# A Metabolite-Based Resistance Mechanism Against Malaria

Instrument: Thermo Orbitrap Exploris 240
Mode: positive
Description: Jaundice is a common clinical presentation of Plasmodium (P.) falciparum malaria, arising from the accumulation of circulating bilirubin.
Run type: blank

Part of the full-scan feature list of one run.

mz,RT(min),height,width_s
230.175,11.38,1.0e4,50
139.086,11.38,9.7e3,41
316.211,11.39,1.5e4,153
337.314,11.39,9.9e3,8
312.253,11.41,1.0e4,7
351.843,11.44,1.3e4,55
74.105,11.44,1.1e4,34
254.881,11.44,1.0e4,21
282.190,11.44,9.8e3,11
74.099,11.47,1.8e4,6
184.144,11.47,9.2e3,25
314.180,11.48,1.3e4,350
98.060,11.48,1.1e4,115
202.998,11.48,9.8e3,28
332.879,11.50,9.3e3,9
306.894,11.51,1.7e4,24
172.106,11.51,1.3e4,39
307.892,11.53,1.8e4,5
332.915,11.53,1.1e4,49
274.141,11.53,1.0e4,6
112.050,11.53,1.0e4,21
286.237,11.53,9.9e3,9
214.180,11.55,1.2e4,61
332.873,11.55,9.7e3,27
235.154,11.56,1.0e4,13
101.115,11.58,1.4e4,202
318.227,11.58,1.3e4,127
314.268,11.58,1.1e4,101
358.206,11.58,1.0e4,14
760.218,11.59,1.3e4,376
132.065,11.59,1.2e4,62
686.200,11.59,9.5e3,15
98.060,11.61,1.3e4,22
342.212,11.61,1.0e4,21
168.157,11.61,9.5e3,8
202.915,11.62,1.1e4,64
363.310,11.62,1.1e4,51
106.086,11.62,1.1e4,14
253.164,11.62,9.8e3,11
220.934,11.64,3.7e4,214
94.062,11.64,9.3e3,8
242.925,11.64,9.2e3,6
200.164,11.65,1.1e4,27
361.365,11.65,9.3e3,30
183.112,11.65,9.1e3,19
202.227,11.67,3.2e4,64
352.245,11.67,1.0e4,22
392.373,11.68,1.5e4,291
74.088,11.68,9.7e3,17
186.148,11.68,9.1e3,28
325.248,11.71,9.9e3,5
370.294,11.71,9.6e3,15
284.187,11.73,1.1e4,7
332.343,11.73,1.1e4,28
181.170,11.73,1.1e4,40
571.460,11.73,1.0e4,49
119.118,11.74,1.1e4,25
227.175,11.74,9.9e3,19
332.206,11.74,9.5e3,11
365.345,11.74,9.2e3,37
436.399,11.76,1.2e4,9
312.237,11.76,1.1e4,70
97.039,11.76,1.0e4,65
308.279,11.76,9.8e3,24
300.253,11.76,9.1e3,6
307.892,11.77,2.0e4,30
172.169,11.77,1.2e4,56
221.114,11.77,1.1e4,113
290.196,11.77,1.1e4,30
332.320,11.79,9.4e3,4
187.107,11.79,9.1e3,35
163.123,11.81,1.1e4,152
142.122,11.81,1.0e4,28
294.190,11.81,9.9e3,17
318.190,11.81,9.9e3,10
280.263,11.81,9.5e3,45
327.007,11.81,9.3e3,12
502.347,11.82,1.1e4,14
324.237,11.82,1.1e4,52
332.317,11.82,1.0e4,13
513.418,11.82,9.8e3,64
352.305,11.82,9.6e3,29
111.519,11.82,9.3e3,6
198.148,11.84,1.3e4,161
254.881,11.84,9.7e3,12
243.992,11.85,1.6e4,9
182.022,11.87,3.2e4,10
262.963,11.87,1.3e4,9
278.001,11.87,1.1e4,6
138.058,11.88,9.2e4,7
139.050,11.88,1.9e4,60
124.075,11.88,1.2e4,177
644.493,11.88,1.0e4,14
236.002,11.88,9.9e3,6
217.031,11.90,1.0e4,6
284.945,11.90,9.9e3,5
91.052,11.90,9.5e3,56
381.340,11.93,1.2e4,49
453.397,11.93,1.2e4,44
330.227,11.94,9.9e3,14
274.142,11.94,9.2e3,31
365.345,11.96,1.0e4,34
267.180,11.96,9.2e3,29
304.175,11.97,1.2e4,30
74.099,11.99,1.7e4,18
120.081,11.99,1.0e4,4
202.998,12.00,1.0e4,19
152.947,12.02,3.0e4,303
658.508,12.02,1.2e4,50
207.159,12.02,1.1e4,8
306.894,12.04,1.3e4,68
285.908,12.04,1.2e4,41
144.065,12.04,1.0e4,66
146.154,12.05,1.1e4,10
268.175,12.05,1.0e4,91
253.164,12.07,9.1e3,8
266.017,12.08,2.4e4,9
327.007,12.08,9.3e3,7
265.019,12.10,5.6e4,8
206.060,12.10,4.5e4,8
184.078,12.10,4.4e4,8
161.093,12.10,3.4e4,8
146.165,12.10,2.3e4,10
287.001,12.10,2.1e4,8
286.003,12.10,1.5e4,7
354.989,12.10,1.1e4,6
331.118,12.10,1.1e4,51
276.972,12.10,1.0e4,6
361.365,12.10,9.2e3,29
115.088,12.11,7.5e4,8
261.013,12.11,2.5e4,11
163.094,12.11,1.5e4,6
264.022,12.13,6.5e4,9
246.049,12.13,2.9e4,9
157.170,12.13,1.2e4,132
171.007,12.13,1.1e4,58
268.031,12.14,1.6e4,9
222.034,12.14,1.6e4,8
276.195,12.14,1.2e4,9
103.131,12.14,1.1e4,97
218.974,12.16,1.0e4,37
464.357,12.19,1.2e4,20
186.112,12.19,9.9e3,28
352.305,12.19,9.9e3,6
245.113,12.19,9.2e3,17
310.230,12.19,9.2e3,9
502.347,12.20,1.3e4,7
352.232,12.20,1.2e4,237
433.283,12.20,1.0e4,15
332.317,12.20,9.6e3,12
334.222,12.22,1.1e4,191
144.065,12.22,1.1e4,18
195.185,12.22,1.1e4,88
73.084,12.22,9.8e3,37
296.206,12.22,9.5e3,26
296.258,12.22,9.3e3,6
221.114,12.22,9.2e3,29
241.183,12.23,1.4e4,327
198.148,12.23,1.2e4,108
96.081,12.25,1.0e4,85
290.196,12.25,9.6e3,12
172.169,12.27,1.2e4,44
112.050,12.27,1.1e4,39
227.127,12.28,1.2e4,61
153.138,12.28,9.3e3,7
304.895,12.30,1.4e4,121
173.107,12.30,1.4e4,133
288.180,12.30,1.1e4,51
177.951,12.30,1.0e4,24
352.305,12.30,1.0e4,20
382.279,12.30,9.7e3,53
332.343,12.30,9.5e3,7
98.060,12.31,1.1e4,36
307.892,12.33,1.8e4,25
101.059,12.33,1.1e4,9
119.118,12.33,9.5e3,24
175.096,12.33,9.1e3,10
252.188,12.34,1.3e4,155
274.141,12.34,1.1e4,28
202.915,12.34,1.1e4,57
162.981,12.34,1.0e4,30
84.063,12.34,9.8e3,57
387.835,12.34,9.7e3,50
352.245,12.36,1.1e4,40
354.248,12.36,9.9e3,96
370.279,12.37,1.0e4,30
332.343,12.39,9.9e3,17
332.206,12.39,9.8e3,36
402.233,12.39,9.1e3,28
111.519,12.40,9.9e3,6
71.060,12.40,9.1e3,7
332.873,12.42,1.4e4,72
74.094,12.43,3.9e4,5
330.263,12.43,1.1e4,51
129.138,12.43,9.5e3,13
330.227,12.46,1.4e4,30
183.020,12.46,1.1e4,9
394.342,12.48,1.3e4,50
243.206,12.49,1.1e4,17
323.885,12.49,9.6e3,28
255.944,12.51,1.8e4,251
350.845,12.51,1.1e4,39
185.023,12.53,2.7e4,337
285.210,12.53,1.3e4,55
345.231,12.53,1.2e4,162
227.122,12.53,1.1e4,48
453.397,12.53,1.0e4,19
183.112,12.53,9.2e3,39
307.892,12.54,2.0e4,6
276.195,12.56,1.1e4,77
144.065,12.56,9.7e3,17
852.138,12.57,1.7e4,12
120.102,12.57,1.2e4,196
295.211,12.59,1.4e4,207
184.144,12.59,9.9e3,36
139.050,12.60,2.0e4,72
337.314,12.62,1.0e4,39
348.237,12.62,9.3e3,14
312.237,12.63,1.2e4,28
200.164,12.63,1.2e4,19
351.843,12.63,1.0e4,28
146.117,12.63,1.0e4,24
368.864,12.65,1.3e4,62
177.951,12.65,1.1e4,7
183.944,12.65,1.0e4,46
350.892,12.65,9.9e3,10
167.081,12.65,9.6e3,10
221.114,12.66,1.3e4,16
117.138,12.68,6.1e4,111
381.340,12.68,1.2e4,53
227.175,12.68,9.6e3,25
571.460,12.68,9.5e3,8
294.191,12.68,9.5e3,11
286.237,12.69,1.2e4,62
74.088,12.69,9.8e3,29
178.035,12.71,1.2e4,64
132.065,12.71,1.1e4,33
184.028,12.71,1.1e4,7
332.317,12.71,9.6e3,12
370.294,12.71,9.5e3,29
129.138,12.71,9.2e3,16
307.892,12.72,1.8e4,17
464.357,12.72,1.1e4,45
172.106,12.72,1.1e4,9
290.196,12.72,1.0e4,111
235.153,12.72,1.0e4,32
852.472,12.74,1.2e4,10
341.904,12.75,1.4e4,140
327.007,12.75,1.1e4,32
686.200,12.75,1.0e4,20
890.645,12.75,9.3e3,9
644.493,12.77,1.1e4,40
76.094,12.77,1.1e4,25
127.123,12.77,1.0e4,22
323.885,12.79,1.4e4,19
305.912,12.79,1.3e4,65
409.371,12.79,1.0e4,33
183.945,12.80,1.1e4,16
325.248,12.80,1.1e4,6
367.268,12.82,1.1e4,27
120.081,12.82,9.8e3,6
209.201,12.82,9.4e3,17
124.075,12.82,9.2e3,6
214.180,12.83,1.1e4,6
297.863,12.83,1.1e4,37
322.868,12.83,9.8e3,17
384.310,12.85,1.4e4,113
280.211,12.85,1.0e4,20
153.138,12.85,1.0e4,18
300.877,12.85,9.5e3,24
254.159,12.86,1.8e4,314
436.399,12.86,1.2e4,17
207.159,12.86,1.1e4,19
137.071,12.86,1.0e4,10
301.875,12.88,1.4e4,142
177.113,12.88,1.0e4,31
274.142,12.89,1.2e4,14
330.263,12.89,9.6e3,12
307.892,12.91,1.4e4,16
324.237,12.91,1.3e4,116
354.284,12.92,9.8e3,6
177.951,12.92,9.2e3,11
324.882,12.94,1.3e4,61
242.925,12.97,9.4e3,10
426.305,12.98,1.2e4,69
195.185,12.98,1.1e4,32
144.102,12.98,1.1e4,31
200.164,12.98,1.0e4,10
72.044,13.00,1.2e4,168
285.210,13.00,1.0e4,48
126.989,13.00,1.0e4,82
374.301,13.02,7.2e4,497
145.097,13.02,2.7e4,34
282.904,13.02,1.3e4,126
181.170,13.02,9.6e3,30
181.133,13.03,2.3e4,5
310.230,13.03,9.2e3,9
279.083,13.05,3.2e4,7
241.077,13.05,2.3e4,6
121.087,13.05,2.2e4,12
305.046,13.05,1.6e4,6
285.908,13.05,1.2e4,36
274.033,13.05,1.2e4,5
184.144,13.05,9.7e3,29
187.107,13.05,9.4e3,32
225.103,13.06,6.3e4,6
146.165,13.06,4.7e4,6
219.095,13.06,3.7e4,6
306.043,13.06,3.7e4,6
284.062,13.06,3.4e4,6
283.064,13.06,3.3e4,6
263.082,13.06,3.1e4,5
265.091,13.06,2.9e4,6
368.219,13.06,2.4e4,7
74.078,13.06,2.4e4,6
287.073,13.06,2.1e4,6
164.112,13.06,2.0e4,5
183.143,13.06,2.0e4,6
890.763,13.06,1.9e4,14
306.117,13.06,1.7e4,6
185.110,13.06,1.5e4,5
361.270,13.06,1.5e4,4
418.188,13.06,1.4e4,4
285.059,13.06,1.4e4,6
156.113,13.06,1.3e4,118
318.227,13.06,1.1e4,33
172.106,13.06,1.1e4,14
221.114,13.06,1.1e4,68
280.096,13.06,1.0e4,9
74.105,13.06,1.0e4,13
135.114,13.06,9.7e3,4
182.136,13.08,7.9e4,6
175.119,13.08,4.7e4,6
272.233,13.08,3.2e4,287
388.316,13.08,3.1e4,20
296.015,13.08,1.7e4,5
266.151,13.08,1.2e4,6
182.981,13.08,1.2e4,81
273.035,13.08,1.0e4,6
513.418,13.08,9.9e3,7
363.310,13.08,9.5e3,14
852.304,13.09,2.2e4,27
644.493,13.09,1.1e4,21
186.196,13.09,1.0e4,7
119.118,13.09,9.9e3,26
183.149,13.11,1.9e4,179
286.237,13.11,9.9e3,26
162.981,13.11,9.1e3,14
101.071,13.12,1.3e4,60
335.909,13.12,9.7e3,21
227.127,13.14,1.2e4,24
453.397,13.15,9.8e3,36
307.892,13.17,1.4e4,7
274.141,13.17,1.3e4,11
294.190,13.17,1.0e4,7
305.912,13.17,1.0e4,17
193.973,13.18,3.1e4,399
208.039,13.18,1.8e4,180
124.075,13.18,1.2e4,28
841.276,13.20,1.5e4,8
75.102,13.20,1.1e4,34
94.062,13.20,9.2e3,5
137.045,13.22,1.2e4,87
132.065,13.22,1.0e4,17
174.112,13.25,1.2e4,19
307.891,13.26,1.5e4,22
98.060,13.26,1.3e4,56
323.885,13.26,1.1e4,16
202.915,13.26,9.9e3,14
186.956,13.26,9.1e3,11
890.822,13.28,1.8e4,8
314.943,13.28,1.6e4,119
304.895,13.28,1.2e4,22
334.222,13.28,1.1e4,7
185.977,13.28,1.0e4,11
332.317,13.28,9.6e3,14
139.050,13.29,1.8e4,31
358.206,13.29,1.0e4,27
342.212,13.29,9.2e3,15
177.951,13.29,9.1e3,17
306.894,13.31,1.2e4,20
307.892,13.32,1.2e4,6
200.164,13.32,1.1e4,81
76.094,13.32,1.1e4,33
170.096,13.32,1.1e4,29
153.138,13.34,1.0e4,23
212.164,13.34,9.1e3,12
318.227,13.35,1.0e4,17
304.175,13.35,1.0e4,37
368.219,13.37,3.0e4,6
250.177,13.37,2.7e4,17
259.067,13.37,2.5e4,6
277.040,13.37,2.0e4,6
237.169,13.37,1.3e4,300
852.137,13.37,1.2e4,14
245.029,13.37,1.1e4,4
354.931,13.37,1.1e4,62
346.025,13.37,9.8e3,6
136.106,13.38,8.8e4,6
263.082,13.38,8.3e4,4
